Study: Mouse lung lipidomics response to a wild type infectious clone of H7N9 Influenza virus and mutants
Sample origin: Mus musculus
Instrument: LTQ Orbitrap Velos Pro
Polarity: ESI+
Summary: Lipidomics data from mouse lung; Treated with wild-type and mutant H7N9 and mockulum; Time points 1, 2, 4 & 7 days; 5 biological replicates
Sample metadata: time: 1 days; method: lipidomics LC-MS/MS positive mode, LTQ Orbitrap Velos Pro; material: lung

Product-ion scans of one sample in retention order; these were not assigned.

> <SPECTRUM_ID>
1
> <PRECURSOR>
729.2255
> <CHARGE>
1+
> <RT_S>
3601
m/z;Abundance
712.523;653
711.613;5601
710.702;2151
686.717;759
685.625;717
684.264;533
671.664;800
670.494;3135
669.562;4243
668.396;575
652.033;665
631.699;494
630.654;599
588.655;823
546.753;516
545.581;920
430.065;1066
429.253;479
393.385;5459
392.381;6069
391.250;7397
390.326;10000
372.281;702
371.067;1523
366.288;1086
365.315;3801
364.305;3923
356.096;2189
355.069;1812
340.335;2076
339.337;1007
338.278;1400
337.274;844
281.295;490

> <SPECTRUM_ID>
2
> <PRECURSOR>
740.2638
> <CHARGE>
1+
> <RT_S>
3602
m/z;Abundance
697.510;534
695.376;646
681.507;10000
599.536;2783

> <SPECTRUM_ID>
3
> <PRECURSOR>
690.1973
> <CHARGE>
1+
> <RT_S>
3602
m/z;Abundance
404.982;1824
365.022;2729
364.023;2957
363.024;10000
362.026;7633
361.026;9323
360.030;2135
359.065;2574
358.070;2164
357.067;2166
346.014;1928
345.014;6816
344.016;4132
343.015;6139
342.017;1574
302.060;1468
301.059;2350
289.003;2921
288.007;2564
287.007;4312
286.010;1540
285.009;1430
283.048;1896
241.092;2870
228.040;1769
227.039;4344
226.043;2498
225.076;1327
225.043;3004
224.082;1667
223.080;4725
222.085;1490
221.084;3207
151.042;5601
150.044;2189
149.045;7718

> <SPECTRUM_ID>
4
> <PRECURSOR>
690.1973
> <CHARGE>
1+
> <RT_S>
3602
m/z;Abundance
672.780;950
435.097;4744
434.063;4504
433.102;10000
432.107;4395
431.084;4160
430.161;807
361.055;466
360.070;499
359.046;1531
358.080;1010
357.083;1372
345.096;1349
344.067;866
343.000;1121

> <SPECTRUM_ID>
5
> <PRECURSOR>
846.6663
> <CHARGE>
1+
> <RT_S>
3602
m/z;Abundance
705.577;1501
683.594;883
184.073;10000
164.008;1007
120.966;814

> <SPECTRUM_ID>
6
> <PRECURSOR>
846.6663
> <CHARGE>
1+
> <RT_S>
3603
m/z;Abundance
829.700;764
828.672;3340
810.700;823
803.557;8833
801.753;2581
788.744;1154
787.707;4121
786.705;1871
783.780;1571
769.530;485
765.770;554
723.650;1479
705.603;10000
663.522;927
661.660;8140
625.338;406
564.352;1169
562.187;647
547.488;437
184.003;3660

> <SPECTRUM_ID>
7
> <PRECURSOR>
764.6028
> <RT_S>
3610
m/z;Abundance
186.078;1031
185.077;2399
184.073;10000

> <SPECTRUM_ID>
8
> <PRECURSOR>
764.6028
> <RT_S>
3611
m/z;Abundance
185.955;853
184.963;2673
183.984;10000

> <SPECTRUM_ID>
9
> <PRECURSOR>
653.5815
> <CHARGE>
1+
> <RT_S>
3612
m/z;Abundance
636.590;1934
635.587;1395
608.607;742
576.559;8862
575.646;641
548.549;5806
547.603;635
408.353;3394
407.347;2367
382.412;485
381.372;561
380.318;10000
379.303;7275
356.295;9829
355.289;8413
341.347;509
264.209;1376
263.225;1071
245.195;401

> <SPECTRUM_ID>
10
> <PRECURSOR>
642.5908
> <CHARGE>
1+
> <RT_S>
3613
m/z;Abundance
625.562;4055
624.609;10000
623.692;3105
608.506;553
607.586;2751
606.528;608
597.664;1595
597.013;544
589.556;858
582.591;901
579.603;4482
578.677;2377
561.464;1295
512.564;666
511.596;624
384.691;533
371.336;1107
361.312;3637
356.310;878
355.431;1066
351.268;780
341.322;582
331.233;644
314.321;2105
313.269;3368
312.365;2518
311.343;1678
309.366;2696
305.311;965
286.226;1459
285.228;2626
284.297;3580
283.271;1576
253.266;1885
194.962;547
183.203;868

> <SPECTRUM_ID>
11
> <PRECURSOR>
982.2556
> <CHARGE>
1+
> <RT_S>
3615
m/z;Abundance
964.743;487
963.953;826
593.245;637
521.039;457
519.271;1716
503.088;1659
445.069;8145
433.199;1105
431.289;460
429.021;5190
415.082;760
371.036;10000
355.016;8877
340.931;4546
324.984;947
298.937;483
297.011;1177
280.984;6162
266.889;2419
265.011;605
248.954;902
223.023;618

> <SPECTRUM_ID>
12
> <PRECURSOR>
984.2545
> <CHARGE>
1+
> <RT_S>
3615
m/z;Abundance
966.960;1337
965.885;2717
939.617;862
594.180;2141
522.245;1614
521.126;3625
519.007;1573
505.173;944
504.340;1218
503.199;1223
448.198;1095
447.171;6494
446.097;4482
445.119;6338
431.356;2184
430.213;2690
429.153;5518
416.306;897
373.091;4324
372.187;3020
371.183;10000
357.073;3770
356.102;2639
355.114;9658
343.008;3206
342.058;1251
341.043;7935
299.232;836
298.156;1401
297.166;970
283.151;3052
282.059;3018
281.152;9692
268.074;978
267.048;3560
248.985;1004

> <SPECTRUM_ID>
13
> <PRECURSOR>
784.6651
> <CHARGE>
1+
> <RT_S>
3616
m/z;Abundance
725.505;1265
601.515;4429
579.533;4497
184.073;5293
146.982;10000

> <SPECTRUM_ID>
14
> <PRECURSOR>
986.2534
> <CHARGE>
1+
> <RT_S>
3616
m/z;Abundance
968.947;4006
968.074;2313
925.902;2362
783.512;2139
564.400;2732
523.386;2140
521.272;2097
505.158;2311
449.122;5176
448.189;3423
447.171;8589
446.133;2659
445.233;2113
431.181;6069
430.173;3794
429.226;2411
375.053;3982
374.153;2153
373.185;6719
372.341;4971
371.178;3076
358.966;2406
358.100;5303
357.143;10000
356.039;5679
354.970;4626
346.203;2009
343.022;5732
342.142;3420
341.061;5815
327.027;2065
283.063;2966
282.118;2939
281.028;5933
268.017;3757
266.899;4680

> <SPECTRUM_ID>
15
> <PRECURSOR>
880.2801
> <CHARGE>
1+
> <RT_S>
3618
m/z;Abundance
311.098;679
239.076;2234
238.080;2500
237.079;10000
163.060;443

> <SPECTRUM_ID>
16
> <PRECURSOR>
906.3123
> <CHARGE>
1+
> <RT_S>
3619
m/z;Abundance
889.521;584
888.687;1927
887.731;2505
861.856;966
860.960;714
860.050;493
857.223;449
847.314;984
846.080;1141
845.271;648
842.904;960
831.529;409
829.167;10000
824.606;2056
821.713;928
819.777;460
810.715;654
787.655;715
786.737;459
785.637;488
721.652;579
562.336;439
506.514;786
505.450;768
504.360;1666
503.205;435
429.033;5181
355.023;2393
341.007;1487
300.133;435
281.007;956
237.085;662

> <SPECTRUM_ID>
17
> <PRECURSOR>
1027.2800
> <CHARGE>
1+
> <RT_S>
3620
m/z;Abundance
1010.023;5293
1008.989;10000
990.828;1234
986.338;2941
981.972;1548
971.822;1755
970.672;2464
968.542;3095
952.731;3670
950.973;1780
936.083;1751
927.640;2352
881.899;1602
853.669;1443
833.781;2110
819.749;3707
784.103;1871
777.445;1563
775.722;1315
773.482;6014
746.636;2702
725.387;3639
723.643;2916
722.678;2973
704.695;2012
651.640;2574
577.669;2489
553.194;5797
539.381;6782
488.541;2584
476.421;3135
451.211;1606
402.352;2158
395.245;1063
372.314;6612
356.027;1279

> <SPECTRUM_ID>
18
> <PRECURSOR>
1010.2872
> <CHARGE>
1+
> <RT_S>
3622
m/z;Abundance
992.670;839
992.006;3972
951.165;1069
947.314;854
934.651;987
880.583;778
850.872;718
827.594;865
824.807;1074
783.757;853
767.621;1183
764.543;1244
761.630;867
728.612;2166
727.823;2290
592.655;1234
574.643;706
572.445;663
519.109;1771
503.112;1321
470.449;768
445.244;7432
435.427;792
433.355;4500
431.266;811
429.200;4744
371.283;5005
355.123;10000
341.042;4033
324.987;2006
299.177;854
281.091;4600
267.091;1952
250.920;1943
249.014;838
206.923;712

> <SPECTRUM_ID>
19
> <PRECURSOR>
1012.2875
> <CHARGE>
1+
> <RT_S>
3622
m/z;Abundance
954.397;1218
848.573;1768
808.515;2223
807.893;1622
784.721;1420
756.454;1555
730.562;2139
714.981;3313
607.663;4128
527.331;817
517.600;1043
505.322;1675
503.195;1815
447.300;5298
444.983;5142
431.254;960
430.477;4290
429.261;5210
418.311;2286
416.118;1678
373.103;3584
372.130;934
371.018;10000
365.363;1344
357.090;5732
355.085;7539
343.213;1904
341.262;1225
298.182;1141
285.932;2725
283.020;1066
282.168;2788
281.132;3232
265.022;1168
251.120;2197
223.165;817

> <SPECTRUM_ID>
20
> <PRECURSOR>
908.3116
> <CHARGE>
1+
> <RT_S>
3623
m/z;Abundance
899.694;1346
890.977;2764
863.638;2479
855.431;1603
849.617;1254
848.930;754
831.163;10000
826.844;2815
825.773;2700
805.926;1039
800.923;715
780.682;1188
765.019;2737
753.727;1415
690.760;1354
676.599;1171
647.460;1136
620.539;1106
606.911;1050
581.809;772
519.113;1644
506.362;1345
505.131;767
445.140;4194
431.208;2095
430.154;1681
429.188;5044
415.089;1622
357.182;1934
355.156;2008
343.177;892
342.146;844
341.146;1564
306.005;1957
281.085;1132
266.976;1154

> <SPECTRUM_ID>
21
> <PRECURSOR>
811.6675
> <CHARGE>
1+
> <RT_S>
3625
m/z;Abundance
793.725;3201
753.633;499
752.589;10000
751.589;4910
628.581;1322
627.576;871
184.017;8682

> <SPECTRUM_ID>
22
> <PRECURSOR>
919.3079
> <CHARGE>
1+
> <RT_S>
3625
m/z;Abundance
903.616;995
901.979;1600
900.878;1997
876.679;1049
861.769;4351
860.755;2839
859.540;1092
857.684;922
856.757;2244
837.989;4283
834.695;10000
832.355;3364
830.741;787
822.674;2376
816.451;1614
805.633;1852
802.859;1409
798.787;852
773.756;1474
757.654;9475
734.720;2116
721.362;894
712.216;1829
705.924;813
701.437;1176
687.298;846
685.380;1459
664.681;1074
641.422;1582
633.296;2102
585.633;1574
581.298;1051
535.435;1970
522.517;1574
459.517;796
443.270;1028

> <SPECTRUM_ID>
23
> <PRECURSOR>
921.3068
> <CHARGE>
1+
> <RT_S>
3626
m/z;Abundance
903.731;5254
902.913;1521
885.388;783
876.137;833
862.491;468
861.768;2260
856.734;912
836.792;10000
833.858;781
832.772;598
830.942;854
826.590;796
822.679;477
811.861;2080
810.655;2969
784.740;423
781.666;479
771.719;461
769.287;1190
764.408;1256
747.702;572
736.720;409
731.536;1698
642.006;546
637.429;1438
617.475;1042
552.661;1223
432.264;753
417.336;777
299.325;994
237.201;977
220.267;487

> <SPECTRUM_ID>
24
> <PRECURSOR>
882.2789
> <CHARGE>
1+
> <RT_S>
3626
m/z;Abundance
313.097;424
311.098;435
241.072;403
240.077;1044
239.076;5845
238.080;4346
237.079;10000
163.060;544

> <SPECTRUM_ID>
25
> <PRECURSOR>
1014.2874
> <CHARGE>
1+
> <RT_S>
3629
m/z;Abundance
997.658;2198
997.045;10000
995.948;3167
982.888;2471
964.218;3515
955.569;1941
951.973;2365
868.815;2644
852.681;1964
827.151;1529
816.888;1491
813.623;4664
810.753;6978
802.825;3643
784.804;1720
752.507;3321
748.829;3592
733.717;1455
730.311;1725
635.582;1807
564.225;1454
562.296;2584
519.301;4416
503.782;2285
459.353;1467
449.150;1803
447.167;3583
374.243;2409
356.302;1420
355.112;2987
344.017;2724
341.053;6716
298.922;2025
297.177;1512
283.049;2077
281.193;1437

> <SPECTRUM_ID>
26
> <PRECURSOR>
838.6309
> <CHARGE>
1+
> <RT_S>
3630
m/z;Abundance
791.584;812
780.613;1963
779.609;2384
778.633;5366
777.567;414
756.629;816
654.574;748
653.583;9204
184.004;10000

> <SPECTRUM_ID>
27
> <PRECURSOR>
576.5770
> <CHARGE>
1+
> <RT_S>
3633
m/z;Abundance
559.373;442
558.560;10000
546.580;1615
312.313;569
282.240;871
264.868;532
264.231;9302

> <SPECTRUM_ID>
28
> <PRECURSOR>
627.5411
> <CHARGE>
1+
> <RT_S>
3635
m/z;Abundance
343.242;551
341.878;719
341.263;10000
287.179;995
269.190;1528

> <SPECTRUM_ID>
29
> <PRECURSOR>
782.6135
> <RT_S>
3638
m/z;Abundance
724.571;419
723.577;423
723.473;598
642.591;1071
641.587;2654
600.553;415
600.520;417
599.499;1538
577.519;651
393.335;856
391.312;864
390.309;1250
389.306;660
363.280;557
362.278;901
361.274;529
184.073;10000
146.982;1951

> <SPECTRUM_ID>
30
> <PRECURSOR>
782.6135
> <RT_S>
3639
m/z;Abundance
764.682;793
723.589;2339
722.690;900
642.367;487
641.641;10000
422.343;764
421.388;1326
420.399;794
394.331;417
393.353;1071
392.352;630
390.336;926
184.052;417

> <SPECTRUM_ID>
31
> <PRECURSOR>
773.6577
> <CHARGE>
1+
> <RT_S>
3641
m/z;Abundance
755.689;1519
632.656;1440
184.029;10000

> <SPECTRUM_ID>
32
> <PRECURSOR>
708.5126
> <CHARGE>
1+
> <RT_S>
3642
m/z;Abundance
663.453;1127
607.391;5576
551.328;10000
495.266;7212
439.203;554
184.073;1334

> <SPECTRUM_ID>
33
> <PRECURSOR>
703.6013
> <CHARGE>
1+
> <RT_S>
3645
m/z;Abundance
703.591;2646
686.503;903
685.585;6636
643.640;872
605.576;826
391.213;1588
390.270;1265
365.208;9341
364.212;10000
340.221;2883
339.220;2427
183.969;9341

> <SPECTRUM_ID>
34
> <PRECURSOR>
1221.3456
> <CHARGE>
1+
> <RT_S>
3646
m/z;Abundance
1187.310;10000
1185.912;3455
1184.630;867
1171.687;568
715.634;603
579.298;522
505.071;1870
431.174;2498
430.069;816
356.191;2112
342.001;1742
341.048;2434
312.989;1078
299.149;1949

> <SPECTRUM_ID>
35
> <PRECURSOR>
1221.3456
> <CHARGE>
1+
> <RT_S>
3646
m/z;Abundance
1186.919;1110
1186.131;10000
1170.277;1504
964.375;740
891.672;801
816.314;746
578.331;1136
429.270;1028
416.021;680
355.016;1110
341.131;556
298.166;1720
281.884;2157
280.893;825
267.024;1566

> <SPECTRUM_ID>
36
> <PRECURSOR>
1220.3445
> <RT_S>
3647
m/z;Abundance
1202.389;451
1185.370;10000
1183.898;592
1174.127;744
1169.055;512
1033.126;1366
941.138;451
684.189;745
577.193;811
503.212;1348
445.095;735
429.115;2747
371.124;490
355.870;449
355.107;1942
340.979;758
281.101;535
267.185;553

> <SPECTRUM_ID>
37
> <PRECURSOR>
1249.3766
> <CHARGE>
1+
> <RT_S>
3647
m/z;Abundance
1232.179;5127
1190.839;2556
1187.343;10000
1171.451;450
815.261;1188
787.498;735
519.150;748
511.441;2118
505.162;1202
504.086;537
503.326;2805
445.189;1117
432.014;434
431.144;7065
430.141;6060
429.205;9136
416.164;567
371.155;3044
356.856;961
356.129;3296
355.166;6528
342.972;690
340.937;2457
327.870;1379
326.668;974
325.088;3433
282.193;2673
281.069;6738

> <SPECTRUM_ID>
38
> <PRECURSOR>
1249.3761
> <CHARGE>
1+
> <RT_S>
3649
m/z;Abundance
1232.328;1799
1203.094;2374
1186.224;9121
1185.201;830
1170.521;783
1169.812;548
957.726;1219
947.380;1464
795.789;933
726.077;1111
594.119;592
593.298;828
578.256;923
520.159;2252
504.080;596
503.169;6743
445.155;721
430.135;4170
429.150;10000
416.187;687
372.120;1898
371.175;1298
357.373;531
356.068;1920
355.072;6040
342.018;2288
341.089;3877
282.019;1111
281.349;3420

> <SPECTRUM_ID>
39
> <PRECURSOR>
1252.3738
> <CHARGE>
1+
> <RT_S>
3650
m/z;Abundance
1189.476;6455
1188.290;3496
1068.327;3921
948.740;2620
654.657;2920
577.952;1451
507.040;1390
506.277;563
505.139;2822
448.308;2170
447.366;1400
432.116;2922
431.056;10000
430.040;3352
429.210;4551
373.208;6396
372.128;1539
371.170;1431
357.995;956
357.136;7080
356.111;2612
355.102;3257
343.852;1526
343.061;848
342.094;1300
330.374;1140
283.975;1315
281.079;8574
267.157;546

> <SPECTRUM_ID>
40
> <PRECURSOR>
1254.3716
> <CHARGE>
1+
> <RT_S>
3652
m/z;Abundance
1191.472;7065
1190.800;3950
729.298;2175
654.245;1251
609.868;2976
579.173;1888
576.511;4568
508.082;880
507.117;1072
506.126;2435
505.356;2279
504.326;2161
503.436;2344
446.410;890
435.215;1376
434.186;2104
433.068;4751
431.266;10000
429.178;3423
373.251;1289
372.107;1063
371.137;3140
360.309;526
356.135;1615
355.037;3987
343.930;2827
343.113;1644
341.978;1444
329.077;3916
285.007;1594
282.999;2496
282.103;2676
268.072;2532
266.935;1870
266.111;1543
